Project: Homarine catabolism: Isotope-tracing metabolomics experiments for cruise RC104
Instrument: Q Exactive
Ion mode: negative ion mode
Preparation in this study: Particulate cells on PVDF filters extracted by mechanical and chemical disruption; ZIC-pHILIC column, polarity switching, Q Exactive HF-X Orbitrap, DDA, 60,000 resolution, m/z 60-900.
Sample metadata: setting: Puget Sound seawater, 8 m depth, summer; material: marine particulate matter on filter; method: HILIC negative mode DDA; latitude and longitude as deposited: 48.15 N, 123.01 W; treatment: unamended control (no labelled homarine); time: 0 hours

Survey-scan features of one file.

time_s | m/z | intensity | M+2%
868 | 94.9917 | 4.3e4 | -
868 | 268.8988 | 2.1e4 | -
868 | 117.0908 | 1.4e4 | -
868 | 212.1238 | 1.3e4 | -
869 | 256.8763 | 6.2e4 | -
869 | 61.0165 | 5.6e4 | -
869 | 109.0758 | 2.5e4 | -
870 | 168.9803 | 7.1e4 | -
872 | 91.0207 | 7.3e4 | -
872 | 111.0551 | 5.9e4 | -
873 | 147.0666 | 5.6e4 | -
873 | 125.0344 | 4.0e4 | -
873 | 212.0185 | 3.5e4 | -
874 | 97.0036 | 9.4e4 | -
874 | 63.9994 | 6.7e4 | -
875 | 61.0257 | 8.9e4 | -
875 | 212.8742 | 8.1e4 | -
876 | 123.0551 | 9.1e4 | -
876 | 73.0282 | 5.9e4 | -
883 | 123.6960 | 9.0e4 | -
883 | 87.0439 | 8.6e4 | -
884 | 123.6510 | 7.6e4 | -
887 | 61.0021 | 7.8e4 | -
889 | 91.0208 | 8.2e4 | -
893 | 232.8829 | 6.3e4 | -
896 | 74.0234 | 6.6e4 | -
896 | 97.0036 | 6.6e4 | -
897 | 171.0667 | 8.2e4 | -
898 | 211.2786 | 4.9e4 | -
899 | 121.0507 | 7.7e4 | -
899 | 144.0557 | 4.3e4 | -
899 | 95.9510 | 4.0e4 | -
900 | 141.0003 | 7.8e4 | -
901 | 283.6359 | 4.3e4 | -
901 | 132.8667 | 3.6e4 | -
901 | 238.8784 | 3.6e4 | -
902 | 90.0084 | 9.0e4 | -
902 | 283.6313 | 3.4e4 | -
902 | 87.0075 | 3.3e4 | -
902 | 89.0231 | 3.2e4 | -
903 | 434.8133 | 3.6e4 | -
903 | 314.8768 | 2.1e4 | -
904 | 211.2790 | 4.4e4 | -
905 | 172.0619 | 3.2e4 | -
907 | 121.0283 | 3.5e4 | -
907 | 434.8008 | 3.1e4 | -
907 | 215.9930 | 2.2e4 | -
908 | 336.8337 | 3.4e4 | -
908 | 336.8461 | 3.0e4 | -
908 | 272.8542 | 2.4e4 | -
908 | 352.8112 | 2.2e4 | -
908 | 165.0184 | 2.0e4 | -
909 | 256.8766 | 3.9e4 | -
909 | 237.1240 | 2.0e4 | -
909 | 376.8136 | 1.6e4 | -
909 | 129.0545 | 1.2e4 | -
910 | 358.8156 | 2.0e4 | -
910 | 134.8639 | 1.3e4 | -
912 | 194.9298 | 9.6e4 | -
912 | 176.9317 | 6.2e4 | -
912 | 296.8690 | 1.7e4 | -
913 | 158.9336 | 1.4e4 | -
913 | 354.8593 | 1.3e4 | -
915 | 210.9073 | 4.4e4 | -
915 | 252.9208 | 3.3e4 | -
915 | 146.0542 | 1.3e4 | -
916 | 268.8985 | 3.5e4 | -
916 | 234.9226 | 3.5e4 | -
916 | 98.9477 | 2.1e4 | -
916 | 254.9184 | 2.0e4 | -
916 | 292.9134 | 1.9e4 | -
917 | 308.8912 | 1.5e4 | -
918 | 61.0166 | 3.7e4 | -
918 | 196.9276 | 3.1e4 | -
918 | 212.2358 | 1.5e4 | -
919 | 276.8796 | 1.6e4 | -
919 | 253.9216 | 1.6e4 | -
919 | 164.0819 | 1.3e4 | -
921 | 61.0362 | 3.0e4 | -
922 | 192.9092 | 1.9e4 | -
922 | 242.9040 | 1.3e4 | -
924 | 179.0566 | 1.3e4 | -
924 | 151.0503 | 1.2e4 | -
925 | 211.2792 | 4.1e4 | -
926 | 61.1149 | 5.9e4 | -
926 | 61.0169 | 3.3e4 | -
926 | 199.1696 | 1.3e4 | -
928 | 131.0351 | 7.0e4 | -
928 | 121.0282 | 3.2e4 | -
928 | 210.0778 | 1.5e4 | -
928 | 203.0930 | 1.4e4 | -
930 | 200.0933 | 1.2e4 | -
931 | 98.0234 | 5.6e4 | -
931 | 188.0569 | 1.3e4 | -
933 | 107.0367 | 1.2e4 | -
934 | 214.9330 | 2.6e4 | -
934 | 92.0322 | 1.3e4 | -
934 | 61.0039 | 1.2e4 | -
935 | 61.0008 | 8.9e4 | -
935 | 212.1325 | 3.0e4 | -
935 | 256.8903 | 1.6e4 | -
935 | 90.9322 | 1.4e4 | -
937 | 128.9668 | 2.0e4 | -
937 | 274.9217 | 1.2e4 | -
938 | 121.0281 | 3.5e4 | -
938 | 61.0029 | 1.6e4 | -
938 | 212.2368 | 1.6e4 | -
938 | 212.1231 | 1.5e4 | -
938 | 61.0255 | 1.4e4 | -
938 | 162.8923 | 1.4e4 | -
939 | 116.0191 | 1.4e4 | -
941 | 160.9532 | 1.5e4 | -
941 | 240.8703 | 1.4e4 | -
942 | 145.0508 | 8.2e4 | -
942 | 166.0534 | 4.1e4 | -
942 | 150.9583 | 3.0e4 | -
944 | 94.9629 | 3.0e4 | -
945 | 63.9912 | 1.5e4 | -
946 | 115.0500 | 1.5e4 | -
948 | 61.0167 | 4.1e4 | -
948 | 61.0362 | 2.8e4 | -
949 | 158.9553 | 1.5e4 | -
949 | 61.0019 | 1.4e4 | -
949 | 96.9835 | 1.3e4 | -
950 | 244.9250 | 1.4e4 | -
953 | 61.1150 | 6.3e4 | -
953 | 66.0084 | 3.9e4 | -
953 | 191.0566 | 1.8e4 | -
953 | 176.0821 | 1.5e4 | -
953 | 157.0107 | 1.5e4 | -
953 | 228.0884 | 1.5e4 | -
953 | 204.0882 | 1.5e4 | -
953 | 205.0726 | 1.4e4 | -
954 | 131.0351 | 6.6e4 | -
954 | 174.0663 | 1.7e4 | -
954 | 158.0713 | 1.5e4 | -
954 | 107.0367 | 1.4e4 | -
954 | 125.0708 | 1.3e4 | -
956 | 274.9217 | 1.6e4 | -
956 | 211.7863 | 1.2e4 | -
957 | 121.0282 | 2.2e4 | -
957 | 241.9229 | 1.6e4 | -
957 | 248.9650 | 1.5e4 | -
957 | 67.0288 | 1.5e4 | -
957 | 232.9643 | 1.3e4 | -
958 | 150.9584 | 4.1e4 | -
958 | 298.9031 | 1.4e4 | -
961 | 128.0341 | 1.5e4 | -
961 | 275.9075 | 1.2e4 | -
962 | 98.9654 | 8.0e4 | -
962 | 253.9022 | 1.7e4 | -
962 | 274.9445 | 1.7e4 | -
962 | 138.9363 | 1.2e4 | -
962 | 84.0442 | 1.2e4 | -
963 | 61.1149 | 8.2e4 | -
963 | 256.2360 | 1.8e4 | -
963 | 221.1539 | 1.4e4 | -
963 | 157.0107 | 1.2e4 | -
964 | 151.0614 | 1.7e4 | -
964 | 179.0565 | 1.4e4 | -
964 | 90.9322 | 1.4e4 | -
964 | 142.0399 | 1.3e4 | -
964 | 265.9097 | 1.2e4 | -
964 | 246.9293 | 1.2e4 | -
964 | 162.0775 | 1.2e4 | -
964 | 200.0569 | 1.2e4 | -
966 | 69.0081 | 1.8e4 | -
966 | 210.0775 | 1.3e4 | -
967 | 61.0166 | 4.3e4 | -
967 | 274.9089 | 2.1e4 | -
969 | 98.9546 | 4.6e4 | -
969 | 61.0169 | 4.4e4 | -
970 | 132.0191 | 1.8e4 | -
970 | 264.9427 | 1.5e4 | -
970 | 158.9553 | 1.4e4 | -
970 | 164.0650 | 1.3e4 | -
970 | 92.0322 | 1.2e4 | -
971 | 98.9655 | 8.4e4 | -
971 | 235.1208 | 1.7e4 | -
971 | 244.9251 | 1.5e4 | -
971 | 137.0457 | 1.5e4 | -
971 | 338.8957 | 1.3e4 | -
973 | 194.9298 | 3.0e4 | -
974 | 135.0300 | 1.6e4 | -
975 | 98.9655 | 7.6e4 | -
975 | 212.1326 | 4.2e4 | -
975 | 118.0034 | 1.6e4 | -
976 | 61.0169 | 5.8e4 | -
976 | 149.0458 | 3.6e4 | -
976 | 203.9282 | 1.7e4 | -
976 | 191.0566 | 1.4e4 | -
976 | 125.8988 | 1.2e4 | -
978 | 141.0003 | 8.7e4 | -
978 | 160.0506 | 3.5e4 | -
978 | 212.2366 | 2.0e4 | -
978 | 179.0566 | 1.9e4 | -
978 | 76.9967 | 1.2e4 | -
979 | 61.1150 | 9.5e4 | -
979 | 148.1121 | 5.8e4 | -
979 | 211.2784 | 5.7e4 | -
979 | 212.8744 | 5.3e4 | -
979 | 76.9867 | 2.7e4 | -
979 | 241.9229 | 2.4e4 | -
979 | 61.9980 | 2.4e4 | -
980 | 212.0181 | 4.3e4 | -
980 | 155.9993 | 3.0e4 | -
980 | 61.0255 | 2.1e4 | -
980 | 340.9160 | 1.6e4 | -
980 | 84.0271 | 1.5e4 | -
980 | 135.0347 | 1.2e4 | -
982 | 192.9717 | 6.0e4 | -
982 | 270.0655 | 2.0e4 | -
982 | 253.9021 | 1.9e4 | -
982 | 61.0202 | 1.8e4 | -
983 | 80.0104 | 2.7e4 | -
983 | 316.9012 | 1.8e4 | -
983 | 71.0125 | 1.5e4 | -
983 | 129.0545 | 1.4e4 | -
983 | 115.0289 | 1.3e4 | -
983 | 92.9660 | 1.3e4 | -
984 | 212.1310 | 4.6e4 | -
985 | 98.9655 | 8.7e4 | -
985 | 61.0362 | 3.4e4 | -
985 | 194.9051 | 1.9e4 | -
986 | 212.8741 | 5.4e4 | -
986 | 211.2788 | 5.0e4 | -
986 | 96.9761 | 4.2e4 | -
986 | 212.1226 | 2.0e4 | -
986 | 263.9114 | 1.8e4 | -
986 | 157.0097 | 1.4e4 | -
986 | 199.1695 | 1.4e4 | -
986 | 224.9346 | 1.2e4 | -
988 | 142.0399 | 1.7e4 | -
988 | 158.0714 | 1.5e4 | -
988 | 338.8956 | 1.5e4 | -
988 | 61.0019 | 1.2e4 | -
988 | 114.9328 | 1.2e4 | -
989 | 121.0282 | 2.5e4 | -
989 | 300.9238 | 1.8e4 | -
989 | 314.8809 | 1.5e4 | -
989 | 93.0445 | 1.4e4 | -
990 | 96.0554 | 5.2e4 | -
990 | 135.0300 | 2.2e4 | -
990 | 302.0263 | 2.2e4 | -
990 | 117.0908 | 2.0e4 | -
990 | 284.2674 | 1.8e4 | -
990 | 154.0611 | 1.8e4 | -
990 | 141.0294 | 1.8e4 | -
990 | 273.9249 | 1.5e4 | -
990 | 203.0569 | 1.5e4 | -
992 | 66.0084 | 5.6e4 | -
992 | 94.0033 | 2.9e4 | -
992 | 161.0822 | 2.7e4 | -
992 | 84.0190 | 2.5e4 | -
992 | 230.1041 | 1.9e4 | -
992 | 204.0882 | 1.7e4 | -
992 | 122.0711 | 1.6e4 | -
992 | 126.0297 | 1.5e4 | -
992 | 174.0775 | 1.4e4 | -
992 | 61.0270 | 1.2e4 | -
992 | 121.0588 | 1.2e4 | -
992 | 155.0452 | 1.2e4 | -
992 | 159.0302 | 1.2e4 | -
993 | 191.9748 | 6.5e4 | -
993 | 183.0668 | 2.0e4 | -
993 | 117.0445 | 1.8e4 | -
993 | 246.9294 | 1.5e4 | -
993 | 256.8903 | 1.4e4 | -
994 | 92.0322 | 2.7e4 | -
994 | 67.0288 | 2.5e4 | -
994 | 203.0930 | 2.4e4 | -
994 | 274.9089 | 2.3e4 | -
994 | 84.0271 | 2.2e4 | -
994 | 200.0934 | 1.9e4 | -
994 | 146.0542 | 1.8e4 | -
994 | 188.0569 | 1.7e4 | -
994 | 158.0350 | 1.4e4 | -
994 | 155.0353 | 1.3e4 | -
994 | 221.1540 | 1.2e4 | -
994 | 95.9748 | 1.2e4 | -
995 | 248.9650 | 2.0e4 | -
995 | 231.9674 | 1.2e4 | -
997 | 61.0168 | 4.5e4 | -
997 | 302.0245 | 3.0e4 | -
997 | 191.0566 | 2.0e4 | -
998 | 143.0702 | 2.0e4 | -
998 | 232.9237 | 1.7e4 | -
998 | 266.9199 | 1.3e4 | -
999 | 165.0183 | 2.7e4 | -
999 | 212.3613 | 1.3e4 | -
1001 | 61.1150 | 7.2e4 | -
1001 | 211.2795 | 4.2e4 | -
1001 | 172.0618 | 3.9e4 | -
1001 | 121.0282 | 3.4e4 | -
1001 | 89.0132 | 2.7e4 | -
1001 | 228.0884 | 2.0e4 | -
1001 | 118.0034 | 1.7e4 | -
1001 | 171.1381 | 1.6e4 | -
1001 | 136.9782 | 1.6e4 | -
1001 | 134.8935 | 1.4e4 | -
1002 | 133.0508 | 9.3e4 | -
1002 | 108.0191 | 7.8e4 | -
1002 | 116.0241 | 4.7e4 | -
1002 | 146.0713 | 4.4e4 | -
1002 | 160.0506 | 4.1e4 | -
1002 | 133.0395 | 3.6e4 | -
1002 | 135.0552 | 3.5e4 | -
1002 | 202.0727 | 3.0e4 | -
1002 | 174.0663 | 2.5e4 | -
1002 | 180.0769 | 2.1e4 | -
1002 | 104.0241 | 1.9e4 | -
1002 | 147.0301 | 1.9e4 | -
1002 | 191.0931 | 1.8e4 | -
1002 | 169.0509 | 1.7e4 | -
1002 | 164.0649 | 1.2e4 | -
1002 | 293.1757 | 1.2e4 | -
1003 | 215.0820 | 1.8e4 | -
1003 | 61.0256 | 1.3e4 | -
1003 | 199.9563 | 1.3e4 | -
1005 | 143.9145 | 5.0e4 | -
1005 | 99.9245 | 4.4e4 | -
1005 | 156.0556 | 1.8e4 | -
1005 | 243.0995 | 1.4e4 | -
1005 | 99.0551 | 1.3e4 | -
1007 | 122.9663 | 2.0e4 | -
1007 | 205.0726 | 1.5e4 | -
1007 | 63.9912 | 1.3e4 | -
1008 | 209.0087 | 4.5e4 | -
1008 | 200.0569 | 1.4e4 | -
1008 | 244.9249 | 1.2e4 | -
1008 | 129.0294 | 1.2e4 | -
1010 | 61.1149 | 7.8e4 | -
1010 | 235.1208 | 1.8e4 | -
1011 | 90.0084 | 6.1e4 | -
1011 | 253.9022 | 1.7e4 | -
1011 | 61.0364 | 1.5e4 | -
1012 | 186.0776 | 5.2e4 | -
1012 | 198.0779 | 3.7e4 | -
1012 | 201.0773 | 2.6e4 | -
1012 | 112.0391 | 2.2e4 | -
1012 | 151.0502 | 2.0e4 | -
1012 | 79.0288 | 1.6e4 | -
1012 | 61.0045 | 1.4e4 | -
1012 | 168.0404 | 1.4e4 | -
1012 | 94.0397 | 1.3e4 | -
1012 | 274.9445 | 1.2e4 | -
1014 | 61.0167 | 5.5e4 | -
1014 | 117.9274 | 2.8e4 | -
1014 | 288.9577 | 2.1e4 | -
1016 | 212.0940 | 8.9e4 | -
1016 | 211.2793 | 4.4e4 | -
1016 | 232.9642 | 1.7e4 | -
1018 | 193.0723 | 1.9e4 | -
1019 | 188.9535 | 5.3e4 | -
1019 | 173.0459 | 2.7e4 | -
1019 | 210.0777 | 1.7e4 | -
1019 | 225.0886 | 1.6e4 | -
1020 | 212.0547 | 9.6e4 | -
1020 | 284.2673 | 1.5e4 | -
1020 | 211.7863 | 1.4e4 | -
1020 | 158.0158 | 1.3e4 | -
1021 | 340.9159 | 1.6e4 | -
1022 | 125.8988 | 1.4e4 | -
1025 | 61.0168 | 4.2e4 | -
1025 | 128.0341 | 1.6e4 | -
1025 | 262.4134 | 1.2e4 | -
1028 | 166.0612 | 3.4e4 | -
1028 | 179.0566 | 1.9e4 | -
1028 | 76.0027 | 1.7e4 | -
1028 | 176.0457 | 1.7e4 | -
1028 | 122.0711 | 1.5e4 | -
1028 | 84.0441 | 1.2e4 | -
1029 | 121.0282 | 2.5e4 | -
1029 | 298.9031 | 1.8e4 | -
1029 | 88.0027 | 1.2e4 | -
1029 | 274.9445 | 1.2e4 | -
1031 | 61.0361 | 3.5e4 | -
1031 | 157.0107 | 1.6e4 | -
1031 | 160.9533 | 1.5e4 | -
1031 | 159.0302 | 1.4e4 | -
1031 | 137.0538 | 1.3e4 | -
1031 | 211.0663 | 1.3e4 | -
1031 | 228.0883 | 1.2e4 | -
1032 | 198.9553 | 4.5e4 | -
1032 | 266.9198 | 1.2e4 | -
1035 | 162.0775 | 1.5e4 | -
1035 | 135.0187 | 1.3e4 | -
1035 | 106.0478 | 1.3e4 | -
1035 | 61.0205 | 1.2e4 | -
1036 | 61.1150 | 9.5e4 | -
1036 | 212.8743 | 4.8e4 | -
1036 | 211.2786 | 4.8e4 | -
1036 | 256.2360 | 1.7e4 | -
1036 | 158.0713 | 1.5e4 | -
1036 | 63.9912 | 1.3e4 | -
1036 | 129.0294 | 1.3e4 | -
1036 | 182.0563 | 1.3e4 | -
1037 | 61.0165 | 5.5e4 | -
1037 | 211.9115 | 2.1e4 | -
1037 | 237.1239 | 1.6e4 | -
